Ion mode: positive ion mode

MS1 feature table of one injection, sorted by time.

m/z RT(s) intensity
303.890 640 9.1e0
145.955 640 8.1e0
113.019 640 1.7e1
516.314 640 1.0e1
165.987 641 1.4e1
336.263 641 1.2e1
569.239 641 8.1e0
366.150 641 1.8e1
617.253 641 1.3e1
493.284 642 1.1e1
111.519 643 2.1e1
515.334 644 1.7e1
139.993 644 3.0e1
128.952 645 3.5e1
731.310 645 2.7e1
139.988 645 2.5e1
115.966 645 2.2e1
102.127 645 7.1e0
699.364 645 4.9e1
130.968 645 3.6e1
694.414 646 4.4e1
367.157 646 3.0e1
184.990 646 2.5e1
159.973 646 1.6e1
112.522 646 1.5e1
659.376 646 1.2e1
114.973 646 1.1e1
734.304 646 7.1e0
730.302 647 5.0e1
241.888 647 2.1e1
130.009 647 1.0e1
101.507 647 6.1e0
577.276 648 3.2e1
354.274 648 2.2e1
335.263 648 4.2e1
128.955 648 3.4e1
236.942 649 6.1e0
111.983 649 2.1e1
113.020 649 8.1e0
142.966 649 7.1e0
117.962 650 1.5e1
165.990 650 1.1e1
154.991 650 2.4e1
112.518 650 1.4e1
478.293 650 9.1e0
141.966 651 4.9e1
279.229 651 9.1e0
114.016 651 7.1e0
468.317 651 1.0e1
145.960 652 9.1e0
115.969 652 2.3e1
138.973 652 9.1e0
332.155 652 7.1e0
171.992 652 7.1e0
241.889 654 1.7e1
100.009 654 6.1e0
169.975 654 8.8e0
492.286 655 1.5e1
184.984 656 2.5e1
115.966 656 2.0e1
110.018 656 2.5e1
558.176 657 3.0e1
140.998 658 1.3e1
158.002 658 1.1e1
102.032 658 8.8e0
139.993 658 2.6e1
1063.433 658 6.1e0
259.208 659 1.6e1
112.962 659 1.4e1
165.987 659 1.1e1
110.021 660 3.2e1
113.015 660 2.0e1
101.014 660 8.1e0
128.953 660 2.8e1
577.286 660 2.1e1
488.256 660 1.5e1
561.174 661 2.0e1
143.962 661 1.9e1
153.987 661 6.5e0
144.986 662 8.5e0
258.891 662 8.1e0
100.509 663 3.0e1
114.970 663 9.8e0
278.222 663 3.3e1
243.884 663 9.1e0
145.960 664 1.1e1
559.181 664 2.2e1
487.253 665 4.3e1
186.967 665 3.6e1
471.144 665 1.5e1
558.167 665 2.6e1
130.011 665 7.1e0
558.178 666 2.5e1
111.521 666 2.5e1
334.245 666 4.8e1
337.275 666 3.5e1
139.992 666 3.4e1
603.252 666 7.3e0
633.212 667 4.6e1
278.226 667 2.8e1
241.886 667 2.2e1
634.196 667 1.8e1
580.290 667 4.5e1
632.212 667 3.7e1
287.634 667 1.7e1
117.962 667 1.0e1
100.012 668 1.0e1
561.268 668 3.9e1
111.983 668 1.5e1
412.214 669 1.6e1
140.997 669 1.5e1
278.626 669 7.1e0
288.629 670 1.2e1
110.020 670 3.8e1
355.291 670 1.0e1
334.257 671 4.7e1
186.962 671 3.6e1
619.265 671 1.5e1
542.319 672 1.2e1
114.976 672 8.1e0
335.265 672 2.8e1
635.211 673 3.7e1
524.292 673 2.1e1
546.359 673 2.7e1
568.228 673 2.1e1
169.978 673 7.1e0
137.963 673 6.2e0
497.316 674 4.9e1
634.208 674 1.8e1
570.230 674 6.6e0
115.968 674 2.3e1
145.957 674 1.1e1
537.307 675 4.7e1
100.510 675 3.4e1
112.519 675 1.6e1
113.018 675 1.5e1
140.993 675 9.1e0
139.990 675 3.6e1
560.391 675 2.4e1
562.292 675 1.4e1
580.299 676 4.1e1
527.240 676 3.0e1
128.952 676 2.5e1
243.888 676 8.1e0
559.179 676 2.8e1
100.015 676 7.0e0
337.281 677 5.1e1
259.208 677 2.4e1
528.253 677 1.5e1
300.987 677 1.5e1
701.373 677 1.2e1
243.892 677 9.1e0
546.365 678 2.7e1
498.323 678 1.3e1
413.214 678 1.2e1
507.281 678 4.7e1
241.886 678 1.5e1
117.962 678 8.1e0
488.252 679 5.3e1
984.563 679 2.0e1
581.270 679 1.9e1
184.985 679 2.5e1
559.188 679 2.1e1
471.163 679 1.9e1
982.545 680 3.1e1
565.182 680 7.1e0
507.273 681 4.8e1
338.279 681 1.3e1
111.985 681 1.0e1
500.273 681 9.1e0
275.205 682 1.8e1
596.314 682 1.2e1
335.162 682 1.0e1
619.266 682 2.7e1
184.989 683 2.1e1
100.014 683 1.2e1
997.613 683 1.0e1
534.225 683 1.0e1
632.211 683 2.6e1
558.165 683 2.1e1
1011.504 683 1.1e1
410.203 683 9.1e0
452.243 684 4.9e1
531.223 684 8.1e0
165.987 684 8.1e0
507.277 684 3.7e1
541.761 684 6.1e0
111.522 685 2.9e1
186.964 685 4.2e1
287.633 685 3.0e1
412.221 685 3.0e1
112.515 685 1.0e1
638.182 685 7.1e0
544.791 685 7.1e0
240.101 686 1.6e1
289.625 686 1.2e1
101.071 686 6.1e0
141.962 686 3.8e1
511.264 686 1.7e1
140.994 686 1.7e1
